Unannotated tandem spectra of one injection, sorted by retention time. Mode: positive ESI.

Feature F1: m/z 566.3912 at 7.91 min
165.0908: 100%; 427.3553: 13%; 166.0945: 10%; 205.1214: 7%; 428.3608: 4%

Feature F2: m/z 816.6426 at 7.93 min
816.6329: 100%; 255.2103: 14%; 239.2348: 13%; 798.6362: 7%; 161.1340: 7%; 180.0986: 6%; 256.2131: 6%; 229.1392: 5%; 147.1158: 4%; 673.4997: 4%

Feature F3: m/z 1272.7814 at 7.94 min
1272.7631: 100%; 155.0701: 36%; 401.2884: 21%; 255.2086: 17%; 398.3381: 15%; 416.3509: 14%; 213.1128: 11%; 217.1149: 10%; 205.1044: 10%; 817.6157: 8%

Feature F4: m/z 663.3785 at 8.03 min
663.3726: 100%; 229.1559: 31%; 491.2645: 22%; 413.1757: 15%; 205.1243: 4%; 335.2198: 4%; 492.2704: 4%; 279.1836: 4%; 189.1302: 4%; 242.9890: 4%

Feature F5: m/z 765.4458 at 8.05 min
765.4349: 100%; 491.2634: 23%; 763.4161: 10%; 297.1695: 9%; 515.2457: 4%; 663.3632: 4%; 439.3168: 4%; 492.2816: 3%; 121.0675: 3%; 279.1192: 3%

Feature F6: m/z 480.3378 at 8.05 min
275.1517: 100%; 165.0919: 42%; 257.1424: 17%; 293.1618: 16%; 239.1309: 16%; 276.1542: 11%; 187.1111: 11%; 149.0958: 10%; 258.1439: 9%; 205.1509: 7%

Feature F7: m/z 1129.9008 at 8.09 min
359.2936: 100%; 360.2972: 25%; 341.2837: 15%; 323.2739: 5%

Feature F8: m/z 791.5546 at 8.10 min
451.2717: 100%; 433.2606: 55%; 791.5474: 29%; 452.2758: 26%; 415.2528: 22%; 434.2644: 20%; 359.2963: 13%; 416.2549: 7%; 755.5250: 6%; 453.2775: 4%

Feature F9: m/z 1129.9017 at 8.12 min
359.2937: 100%; 360.2970: 25%; 341.2831: 14%; 323.2727: 5%

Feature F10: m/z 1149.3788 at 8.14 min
399.2864: 100%; 359.2937: 81%; 755.5275: 30%; 360.2971: 24%; 400.2890: 18%; 756.5288: 15%; 773.5383: 15%; 341.2827: 9%; 774.5374: 8%; 357.2766: 6%

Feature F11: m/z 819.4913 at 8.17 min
819.4875: 100%; 541.2584: 24%; 443.3604: 19%; 817.4557: 15%; 816.4568: 15%; 817.4973: 13%; 323.1691: 13%; 817.3824: 13%; 335.2586: 12%; 519.2946: 12%

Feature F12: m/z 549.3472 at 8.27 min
257.1660: 100%; 258.1652: 20%; 180.1025: 15%; 422.2420: 6%; 255.1511: 5%; 229.1691: 5%

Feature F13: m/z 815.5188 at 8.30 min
815.5147: 100%; 373.1921: 3%; 155.0746: 3%; 337.2744: 3%; 523.3235: 3%; 501.3325: 3%; 337.2044: 3%; 271.0867: 3%; 601.5078: 3%; 457.3536: 3%

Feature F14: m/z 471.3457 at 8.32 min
471.3444: 100%; 321.2729: 15%; 165.0895: 10%; 156.9610: 8%; 147.1168: 8%; 287.1483: 7%; 255.2079: 6%; 130.0744: 6%; 119.0892: 6%; 121.0635: 5%

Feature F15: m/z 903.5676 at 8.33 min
903.5594: 100%; 471.3465: 9%; 470.3401: 5%; 622.0287: 5%; 455.2940: 3%; 469.2303: 2%; 155.0693: 2%; 273.2117: 2%; 255.1438: 2%; 151.0800: 2%

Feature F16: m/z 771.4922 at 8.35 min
771.4828: 100%; 397.2696: 23%; 415.2850: 10%; 398.2717: 6%; 416.2835: 4%; 472.3413: 3%; 149.1319: 3%; 189.1166: 3%; 445.3548: 3%; 769.4016: 3%

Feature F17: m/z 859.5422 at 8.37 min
859.5364: 100%; 273.2216: 2%; 213.0457: 1%; 292.2299: 1%; 505.2677: 1%; 857.5402: 1%; 358.2830: 1%; 539.1591: 1%; 271.1419: 1%; 385.2099: 1%

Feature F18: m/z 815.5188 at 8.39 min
815.5109: 100%; 397.2703: 4%; 357.2774: 1%; 813.4442: 1%; 443.3478: 1%; 449.2593: 1%; 812.5891: 1%; 491.2683: 1%; 442.3404: 1%; 441.2803: 1%

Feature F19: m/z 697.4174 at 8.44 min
697.4128: 100%; 449.2566: 3%; 639.4044: 3%; 325.2379: 3%; 323.2516: 3%; 640.4051: 2%; 431.2509: 2%; 397.2721: 1%; 319.2198: 1%; 248.2171: 1%

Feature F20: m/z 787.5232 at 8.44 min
785.4644: 100%; 449.2582: 27%; 431.2468: 11%; 413.2394: 7%; 450.2610: 6%

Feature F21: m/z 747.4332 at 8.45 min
747.4261: 100%; 357.2787: 26%; 519.2925: 20%; 339.2642: 9%; 469.2029: 8%; 520.2978: 7%; 358.2815: 5%; 335.2596: 3%; 744.4487: 3%; 375.2848: 3%

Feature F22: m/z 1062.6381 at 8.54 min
1062.6370: 100%; 622.0220: 5%; 546.3516: 4%; 155.0692: 3%; 104.1049: 2%; 429.0295: 2%; 347.0381: 2%; 432.3459: 2%; 181.1272: 2%; 841.6327: 2%

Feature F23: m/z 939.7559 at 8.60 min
639.4856: 100%; 357.2307: 45%; 640.4886: 39%; 339.2205: 16%; 375.2412: 11%; 641.4902: 9%; 358.2349: 9%

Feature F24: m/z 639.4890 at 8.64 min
357.2314: 100%; 339.2215: 83%; 375.2425: 26%; 358.2343: 18%; 340.2222: 17%; 639.4839: 12%; 321.2091: 12%; 376.2434: 7%

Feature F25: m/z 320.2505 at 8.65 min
297.1795: 100%; 189.0466: 95%; 247.2475: 95%; 236.1044: 87%; 303.1939: 84%; 284.1976: 83%; 95.0817: 83%; 133.0191: 80%; 257.1013: 74%; 247.0942: 74%

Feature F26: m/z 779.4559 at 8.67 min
779.4514: 100%; 519.2958: 16%; 184.0725: 7%; 520.2940: 7%; 663.3616: 7%; 283.1489: 5%; 501.2444: 4%; 155.0683: 4%; 479.3405: 3%; 159.1158: 3%

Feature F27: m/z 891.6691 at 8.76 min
457.3295: 100%; 456.3208: 24%; 458.3306: 22%; 455.3335: 13%; 461.2643: 13%; 456.2633: 7%; 321.2779: 5%; 889.6440: 5%; 169.0264: 4%

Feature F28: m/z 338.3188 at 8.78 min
268.2991: 100%; 338.3175: 28%; 269.3003: 12%

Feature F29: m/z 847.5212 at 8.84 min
847.5186: 100%; 519.2933: 16%; 569.2870: 6%; 845.4969: 5%; 520.2971: 5%; 351.2108: 4%; 466.3393: 4%; 313.2744: 4%; 153.0638: 4%; 259.1368: 3%

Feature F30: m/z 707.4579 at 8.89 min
707.4555: 100%; 649.4477: 6%; 269.1737: 4%; 263.2180: 3%; 165.0916: 2%; 184.0761: 2%; 203.1137: 2%; 367.1808: 2%; 211.1311: 2%; 197.0891: 2%

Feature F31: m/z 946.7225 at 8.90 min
484.3519: 100%; 485.3568: 84%; 486.3603: 20%; 483.3387: 10%; 321.2746: 7%; 483.2466: 7%; 483.3001: 6%; 367.2559: 5%; 479.3134: 5%; 313.2699: 4%

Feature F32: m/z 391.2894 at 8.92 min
137.0594: 100%; 177.0916: 60%; 165.0888: 38%; 191.1065: 25%; 163.0745: 17%; 178.0963: 15%; 138.0620: 10%; 192.1098: 7%; 166.0931: 6%; 373.2742: 5%

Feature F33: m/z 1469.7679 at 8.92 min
280.1298: 100%; 120.0817: 39%; 155.0694: 36%; 341.1468: 35%; 512.2128: 35%; 455.1873: 29%; 365.1472: 26%; 263.1021: 25%; 254.1180: 22%; 427.1976: 20%

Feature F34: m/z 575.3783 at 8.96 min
575.3754: 100%; 517.3702: 10%; 518.3737: 3%; 149.0947: 1%; 389.1850: 1%; 572.0397: 1%; 513.2111: 1%; 276.1087: 1%; 556.3395: 1%; 173.1366: 1%

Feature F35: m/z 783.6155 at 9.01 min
485.3596: 100%; 484.3521: 37%; 486.3627: 32%; 487.3662: 5%

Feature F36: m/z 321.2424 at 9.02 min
321.2383: 100%; 220.1328: 9%; 219.1175: 7%; 231.1276: 7%; 189.0787: 7%; 137.0601: 7%; 109.1041: 6%; 193.1224: 6%; 161.1355: 5%; 214.0838: 5%

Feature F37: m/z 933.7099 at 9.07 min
635.4556: 100%; 636.4583: 38%; 355.2157: 31%; 373.2263: 10%; 637.4619: 8%; 337.2058: 8%; 356.2192: 6%

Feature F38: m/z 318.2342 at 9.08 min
141.1298: 100%; 123.1173: 94%; 217.1083: 84%; 109.1017: 82%; 235.1217: 74%; 165.0876: 65%; 189.0748: 62%; 217.0749: 57%; 81.0713: 57%; 231.1301: 55%

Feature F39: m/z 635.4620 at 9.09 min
355.2152: 100%; 373.2254: 30%; 337.2045: 23%; 356.2201: 20%; 635.4542: 13%

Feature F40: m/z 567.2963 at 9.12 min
567.2975: 100%; 165.0898: 11%; 508.2878: 7%; 565.3237: 7%; 565.3616: 6%; 175.0906: 5%; 477.2264: 4%; 479.2205: 4%; 213.0814: 4%; 526.1100: 4%

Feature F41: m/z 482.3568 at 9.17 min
321.2755: 100%; 165.0904: 67%; 166.0951: 15%; 322.2755: 13%; 186.0654: 7%; 251.1701: 5%; 337.2059: 5%; 479.3347: 4%

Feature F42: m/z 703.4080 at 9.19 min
703.3981: 100%; 491.2649: 21%; 453.2053: 9%; 492.2603: 8%; 235.1304: 6%; 95.0833: 4%; 403.2869: 4%; 307.2207: 3%; 321.2402: 3%; 308.2272: 3%

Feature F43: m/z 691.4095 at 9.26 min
691.4024: 100%; 519.2958: 22%; 184.0769: 17%; 413.1878: 16%; 281.1804: 9%; 93.0658: 9%; 672.4250: 9%; 307.2262: 8%; 325.9615: 7%; 517.3359: 7%

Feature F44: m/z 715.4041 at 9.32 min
715.4037: 100%; 491.2623: 24%; 465.2060: 12%; 492.2646: 11%; 247.1227: 6%; 281.1750: 6%; 396.1525: 5%; 466.2162: 5%; 515.2878: 5%; 469.2837: 4%

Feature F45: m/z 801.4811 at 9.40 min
801.4751: 100%; 491.2736: 27%; 798.4448: 14%; 799.4623: 14%; 483.2379: 10%; 485.3535: 10%; 492.2662: 10%; 123.0824: 8%; 551.2795: 8%; 419.3447: 8%

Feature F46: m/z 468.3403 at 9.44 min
151.0757: 100%; 321.2764: 31%; 191.1044: 17%; 205.1231: 16%; 152.0794: 11%; 243.0535: 10%; 213.0860: 10%; 217.1207: 10%; 371.0754: 9%; 221.1196: 9%

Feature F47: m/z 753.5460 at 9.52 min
592.4374: 100%; 593.4386: 40%; 610.4453: 31%; 611.4395: 14%; 733.5125: 10%; 594.4479: 9%; 717.5101: 7%; 608.4315: 7%; 328.1490: 6%; 177.0203: 6%

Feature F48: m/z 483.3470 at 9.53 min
483.3466: 100%; 319.2586: 37%; 320.2648: 15%; 481.3695: 10%; 263.1989: 9%; 187.1462: 8%; 167.1066: 6%; 481.3180: 6%; 189.1537: 6%; 255.9322: 6%

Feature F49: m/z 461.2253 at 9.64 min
165.0902: 100%; 149.0952: 13%; 426.3499: 11%; 166.0958: 11%; 203.0212: 7%; 137.0963: 6%; 185.0115: 5%; 164.0829: 5%

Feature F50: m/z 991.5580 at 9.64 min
991.5605: 100%; 685.5493: 10%; 485.3525: 6%; 622.0354: 6%; 281.2010: 5%; 681.4077: 5%; 830.5001: 5%; 267.9648: 5%; 192.1068: 5%; 960.2278: 5%

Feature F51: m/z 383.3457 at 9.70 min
383.3411: 100%; 173.1056: 13%; 160.0994: 9%; 174.1188: 4%; 187.1146: 3%; 283.1167: 3%; 95.0825: 3%; 258.2040: 3%; 131.0479: 3%; 123.0777: 3%

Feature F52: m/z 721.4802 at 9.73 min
721.4737: 100%; 133.1002: 13%; 184.0735: 10%; 95.0119: 8%; 230.1218: 8%; 335.2564: 7%; 335.0557: 7%; 719.4184: 7%; 223.1315: 7%; 308.2971: 7%

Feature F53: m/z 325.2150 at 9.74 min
186.2224: 100%; 215.8958: 18%; 121.1027: 18%; 228.8902: 17%; 273.0960: 15%; 238.8776: 14%; 109.0996: 13%; 233.1160: 13%; 98.9552: 13%; 159.1160: 13%

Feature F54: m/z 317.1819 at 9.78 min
317.1790: 100%; 245.1048: 24%; 297.1407: 12%; 128.9844: 10%; 165.0080: 8%; 161.0130: 8%; 280.1411: 7%; 146.9977: 7%; 221.0731: 6%; 179.0195: 6%

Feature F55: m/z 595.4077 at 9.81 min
317.1787: 100%; 335.1889: 53%; 318.1821: 20%; 336.1938: 13%

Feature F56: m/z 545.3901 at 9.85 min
317.1790: 100%; 335.1896: 72%; 318.1826: 21%; 317.1411: 9%; 494.0049: 7%; 484.3590: 7%; 336.1960: 6%; 335.1303: 5%

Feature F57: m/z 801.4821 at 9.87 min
801.4757: 100%; 491.2629: 11%; 551.2829: 7%; 333.2034: 4%; 492.2677: 4%; 519.2974: 3%; 520.2970: 2%; 552.2853: 2%; 799.4692: 2%; 471.3404: 2%

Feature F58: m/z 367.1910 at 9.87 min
174.9905: 100%; 189.0050: 77%; 116.9734: 40%; 173.0118: 32%; 303.1891: 31%; 176.9866: 31%; 158.9935: 30%; 148.9623: 28%; 170.9949: 25%; 177.0023: 24%

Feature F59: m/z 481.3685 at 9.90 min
481.3653: 100%; 225.0874: 48%; 451.3608: 12%; 319.2664: 11%; 397.3053: 11%; 479.3439: 10%; 165.0903: 9%; 479.3182: 8%; 200.0331: 8%; 226.0907: 8%

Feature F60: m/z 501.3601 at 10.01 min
501.3530: 100%; 499.3470: 16%; 227.0531: 7%; 143.0875: 6%; 85.0278: 5%; 431.3239: 5%; 189.1751: 5%; 467.3509: 5%; 197.1905: 5%; 359.0355: 5%

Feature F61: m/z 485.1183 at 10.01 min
485.1141: 100%; 300.0661: 10%; 482.3666: 9%; 225.0372: 8%; 165.0950: 7%; 321.2753: 7%; 483.3517: 7%; 227.0413: 7%; 299.0551: 7%; 287.0111: 5%

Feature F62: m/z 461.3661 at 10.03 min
225.0435: 100%; 299.0620: 90%; 203.1064: 82%; 165.0902: 63%; 223.0630: 45%; 300.0637: 22%; 281.0524: 17%; 226.0436: 15%; 166.0978: 14%; 285.0067: 13%

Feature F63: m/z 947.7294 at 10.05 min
485.3594: 100%; 486.3633: 32%; 484.3534: 30%

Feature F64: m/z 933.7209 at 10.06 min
485.3603: 100%; 486.3733: 26%; 470.3383: 21%; 484.3442: 18%; 471.3480: 17%; 472.3558: 7%; 487.3628: 5%; 234.1169: 4%

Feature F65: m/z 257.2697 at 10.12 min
102.0908: 100%; 88.0746: 70%; 228.8964: 37%; 186.1857: 33%; 115.9606: 25%; 114.0923: 22%; 246.8958: 18%; 210.8830: 17%; 135.1384: 15%; 144.1387: 15%

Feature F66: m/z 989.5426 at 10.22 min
989.5413: 100%; 681.3529: 17%; 711.3075: 8%; 827.4904: 6%; 169.0866: 6%; 549.3173: 6%; 527.3161: 5%; 359.1507: 5%; 153.0204: 5%; 682.3358: 5%

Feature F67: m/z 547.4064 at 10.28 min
311.1902: 100%; 329.2018: 31%; 293.1809: 24%; 312.1927: 11%; 330.2019: 7%

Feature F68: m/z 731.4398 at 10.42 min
731.4330: 100%; 519.2900: 23%; 453.2091: 12%; 184.0714: 9%; 622.0270: 4%; 152.0692: 4%; 335.2647: 4%; 167.0659: 3%; 215.0227: 3%; 454.2072: 3%

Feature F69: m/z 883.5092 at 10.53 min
883.5027: 100%; 627.2628: 6%; 721.4597: 3%; 659.3497: 2%; 313.2672: 2%; 723.4335: 2%; 511.3277: 2%; 628.2708: 2%; 241.1465: 1%; 484.7229: 1%

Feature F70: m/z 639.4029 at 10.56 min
639.4010: 100%; 637.4303: 11%; 177.0892: 8%; 181.1295: 8%; 548.3615: 8%; 547.3403: 8%; 621.3882: 8%; 637.4697: 7%; 197.0792: 7%; 485.3011: 7%

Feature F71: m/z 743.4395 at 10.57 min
743.4343: 100%; 519.2913: 18%; 465.2065: 14%; 520.2983: 6%; 466.2128: 3%; 247.1309: 2%; 335.2596: 2%; 581.3796: 1%; 521.2977: 1%; 281.1846: 1%

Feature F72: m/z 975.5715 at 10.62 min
975.5649: 100%; 549.2432: 10%; 681.3527: 9%; 550.2546: 6%; 682.3514: 6%; 221.1472: 5%; 331.2238: 4%; 365.0618: 4%; 308.6809: 4%; 724.4693: 4%

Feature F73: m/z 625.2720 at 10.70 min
622.0291: 100%; 623.0322: 34%; 540.0074: 15%; 477.9909: 7%; 558.0164: 5%; 541.0097: 4%

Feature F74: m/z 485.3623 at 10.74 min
485.3576: 100%; 321.2774: 64%; 322.2797: 17%; 483.3786: 14%; 483.3416: 10%; 156.1055: 3%; 483.2877: 3%; 302.9351: 3%; 123.1164: 3%; 341.2998: 3%

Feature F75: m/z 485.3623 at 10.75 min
485.3611: 100%; 321.2766: 91%; 322.2805: 21%; 483.3427: 6%; 483.3856: 4%

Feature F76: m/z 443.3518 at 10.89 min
149.0962: 100%; 188.0718: 26%; 150.0990: 13%; 165.0902: 11%; 159.0945: 8%; 146.0612: 7%; 121.1013: 4%

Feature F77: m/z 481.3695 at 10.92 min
481.3637: 100%; 451.3594: 31%; 321.2759: 8%; 452.3629: 7%; 399.3284: 6%; 123.1162: 6%; 203.1096: 6%; 335.2561: 5%; 165.0867: 5%; 173.9881: 5%

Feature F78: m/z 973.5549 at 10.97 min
973.5453: 100%; 659.2439: 11%; 681.3414: 7%; 969.5850: 7%; 970.5706: 6%; 971.5643: 5%; 335.2472: 4%; 337.1994: 4%; 696.3384: 4%; 660.2447: 4%

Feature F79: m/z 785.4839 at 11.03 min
785.4807: 100%; 491.2627: 20%; 184.0745: 11%; 535.2867: 7%; 492.2676: 5%; 403.2808: 4%; 536.2960: 3%; 307.2264: 2%; 335.2621: 2%; 317.2079: 2%

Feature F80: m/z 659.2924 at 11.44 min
659.2886: 100%; 391.1594: 6%; 335.2555: 5%; 147.1192: 3%; 553.2886: 3%; 615.2935: 2%; 185.1289: 2%; 314.2762: 2%; 349.1922: 2%; 97.1043: 2%

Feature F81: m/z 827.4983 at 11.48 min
827.4865: 100%; 519.2969: 26%; 472.3134: 8%; 357.2733: 8%; 549.2620: 7%; 331.1886: 7%; 381.3186: 7%; 378.8366: 5%; 109.0968: 5%; 353.2517: 5%

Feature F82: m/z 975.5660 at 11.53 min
975.5589: 100%; 681.3355: 10%; 336.2632: 8%; 972.6005: 7%; 445.9129: 7%; 377.1613: 7%; 553.3084: 6%; 649.7935: 6%; 155.0692: 6%; 506.0472: 6%

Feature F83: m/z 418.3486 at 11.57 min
177.0903: 100%; 137.0586: 75%; 400.3344: 75%; 138.0667: 40%; 401.3363: 23%; 136.0513: 18%; 175.0745: 12%; 191.1066: 11%; 150.0675: 11%; 163.0721: 10%

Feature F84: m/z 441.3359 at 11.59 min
441.3303: 100%; 158.0340: 50%; 305.2824: 27%; 306.2863: 8%; 199.0730: 8%; 160.0493: 8%; 176.0440: 5%; 159.0386: 5%; 149.1333: 2%; 200.0794: 2%

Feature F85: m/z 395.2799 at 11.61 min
174.9903: 100%; 189.0051: 94%; 176.9870: 46%; 173.0102: 43%; 148.9618: 35%; 185.0093: 34%; 184.9889: 33%; 191.0006: 27%; 170.9939: 25%; 116.9715: 24%

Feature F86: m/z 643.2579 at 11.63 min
643.2523: 100%; 641.4140: 4%; 307.1519: 1%; 269.1064: 1%; 485.3523: 1%; 457.2635: 1%; 640.4295: 1%; 205.0365: 1%; 111.0795: 1%; 203.0225: 1%

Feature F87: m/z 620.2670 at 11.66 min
540.0067: 100%; 477.9893: 39%; 561.2501: 38%; 558.0172: 37%; 475.9926: 22%; 393.9710: 19%; 593.2765: 18%; 455.9881: 17%; 415.9745: 16%; 562.2538: 14%

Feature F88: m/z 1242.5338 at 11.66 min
621.2702: 100%; 622.2752: 37%; 623.2814: 11%

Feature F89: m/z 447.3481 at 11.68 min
151.0765: 100%; 165.0914: 40%; 191.1066: 28%; 205.1228: 17%; 152.0804: 14%; 177.0911: 13%; 166.0965: 8%; 149.0971: 8%; 192.1093: 5%; 177.1265: 5%

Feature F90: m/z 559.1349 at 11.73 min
559.1277: 100%; 227.0366: 14%; 358.0720: 11%; 357.0596: 9%; 223.0695: 8%; 226.0451: 8%; 171.0002: 7%; 258.2036: 7%; 557.4153: 7%; 557.3444: 6%

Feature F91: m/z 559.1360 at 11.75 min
559.1321: 100%; 301.0611: 6%; 225.0585: 5%; 225.0431: 5%; 227.0381: 5%; 223.0622: 5%; 358.0692: 4%; 299.0603: 4%; 287.0003: 3%; 357.0647: 3%

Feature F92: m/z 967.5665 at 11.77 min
967.5547: 100%; 827.4952: 8%; 828.4882: 5%; 314.2826: 5%; 711.3309: 4%; 660.3513: 4%; 725.3383: 4%; 292.1963: 4%; 405.1260: 3%; 659.3434: 3%

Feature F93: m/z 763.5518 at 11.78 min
355.2616: 100%; 309.2575: 69%; 373.2756: 53%; 184.0741: 37%; 357.2725: 26%; 185.0770: 23%; 337.2512: 19%; 356.2651: 17%; 653.4351: 14%; 245.1531: 14%

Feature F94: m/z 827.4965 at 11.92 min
827.4887: 100%; 519.2925: 18%; 549.2642: 7%; 331.1877: 6%; 520.2947: 4%; 809.4719: 3%; 427.1599: 2%; 729.4135: 2%; 550.2729: 2%; 571.4806: 2%

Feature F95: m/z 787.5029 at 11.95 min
787.4952: 100%; 785.4759: 45%; 184.0724: 20%; 493.2743: 14%; 784.4669: 10%; 509.2762: 10%; 519.2951: 8%; 535.2889: 7%; 491.2579: 5%; 510.2714: 4%

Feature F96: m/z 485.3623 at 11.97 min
485.3595: 100%; 483.3492: 10%; 482.3693: 7%; 470.3385: 5%; 319.2575: 5%; 467.3471: 5%; 339.2271: 4%; 228.2390: 4%; 163.1129: 4%; 203.0650: 4%

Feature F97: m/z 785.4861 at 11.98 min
785.4787: 100%; 184.0716: 47%; 491.2653: 20%; 783.4592: 15%; 783.5011: 12%; 492.2662: 9%; 535.2880: 8%; 485.3613: 6%; 313.2703: 5%; 509.2762: 5%

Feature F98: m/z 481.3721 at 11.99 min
481.3654: 100%; 224.9122: 6%; 153.9902: 6%; 479.3470: 6%; 191.1021: 5%; 211.0855: 4%; 85.0293: 4%; 241.9117: 4%; 228.0994: 4%; 211.8777: 4%

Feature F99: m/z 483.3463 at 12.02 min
483.3450: 100%; 481.3620: 19%; 481.2388: 5%; 181.0910: 4%; 228.2362: 4%; 340.2259: 4%; 368.9227: 4%; 164.0871: 4%; 481.2702: 3%; 238.7990: 3%

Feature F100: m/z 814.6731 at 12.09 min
481.3664: 100%; 535.2841: 58%; 519.2985: 50%; 482.3684: 20%; 184.0740: 18%; 520.2950: 15%; 137.0951: 13%; 616.4044: 11%; 536.2996: 10%; 170.1578: 10%

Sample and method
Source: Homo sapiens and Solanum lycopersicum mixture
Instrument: maXis
Serum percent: 0
Material: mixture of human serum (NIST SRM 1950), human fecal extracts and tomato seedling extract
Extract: 70/30 methanol/water, SPE Oasis HLB
Study: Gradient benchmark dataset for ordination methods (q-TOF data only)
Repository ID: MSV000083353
